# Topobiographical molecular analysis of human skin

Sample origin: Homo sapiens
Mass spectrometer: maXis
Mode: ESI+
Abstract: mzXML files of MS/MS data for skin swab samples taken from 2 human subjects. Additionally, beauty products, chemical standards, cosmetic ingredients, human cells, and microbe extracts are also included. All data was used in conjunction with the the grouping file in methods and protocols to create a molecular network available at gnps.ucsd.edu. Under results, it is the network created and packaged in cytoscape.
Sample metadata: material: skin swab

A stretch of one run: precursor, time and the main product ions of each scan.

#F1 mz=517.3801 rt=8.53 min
INTENSE (>50%) at m/z 517.386.
MODERATE (10-50%) at m/z 261.138	515.350	482.384.
FAINT (<10%) at m/z 177.088	128.105	199.127	105.028	125.132	214.111.

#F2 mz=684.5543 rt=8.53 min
INTENSE (>50%) at m/z 684.560.
MODERATE (10-50%) at m/z 667.536	681.558	245.136	682.566	425.384	681.436	668.535.
FAINT (<10%) at m/z 177.108	366.128.

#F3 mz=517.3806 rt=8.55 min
INTENSE (>50%) at m/z 517.384.
MODERATE (10-50%) at m/z 515.366	233.113	227.199.
FAINT (<10%) at m/z 261.143	262.148	229.146	221.161	481.390	274.123.

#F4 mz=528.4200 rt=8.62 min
INTENSE (>50%) at m/z 493.387	511.398	494.392.
MODERATE (10-50%) at m/z 209.116	167.104	227.126	191.106	512.400	495.388	210.117.

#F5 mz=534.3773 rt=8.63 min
INTENSE (>50%) at m/z 534.383.
MODERATE (10-50%) at m/z 531.377	221.135	129.088	151.074	277.143	199.093	206.051	267.004	272.818.

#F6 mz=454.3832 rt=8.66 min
INTENSE (>50%) at m/z 436.378	454.386.
MODERATE (10-50%) at m/z 179.106	437.379	180.111.
FAINT (<10%) at m/z 111.040	146.069	438.386	135.078	135.118.

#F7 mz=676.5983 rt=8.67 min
INTENSE (>50%) at m/z 365.134	337.103	283.262	676.605.
MODERATE (10-50%) at m/z 284.264	673.468	366.136	638.466	338.112	399.232.

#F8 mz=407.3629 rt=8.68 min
INTENSE (>50%) at m/z 407.365.
MODERATE (10-50%) at m/z 109.100	121.099	203.180	175.148	365.140	135.010	111.045	163.147	105.068.

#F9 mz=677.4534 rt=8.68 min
INTENSE (>50%) at m/z 365.135	677.457	366.141.
MODERATE (10-50%) at m/z 283.262	337.102	675.443	284.267	382.235	338.107	638.467.

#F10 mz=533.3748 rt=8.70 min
INTENSE (>50%) at m/z 533.379.
FAINT (<10%) at m/z 227.199	495.400	337.101	497.410	531.420	261.105	241.155	210.115	141.117.

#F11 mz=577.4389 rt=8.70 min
INTENSE (>50%) at m/z 577.442	568.932.
MODERATE (10-50%) at m/z 227.200	571.410	337.094	569.435	540.429	233.169	575.375	173.154.

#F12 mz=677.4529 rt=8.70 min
INTENSE (>50%) at m/z 365.134	283.262	677.460	337.105.
MODERATE (10-50%) at m/z 366.140	284.266.
FAINT (<10%) at m/z 109.099	675.477	338.102	227.122.
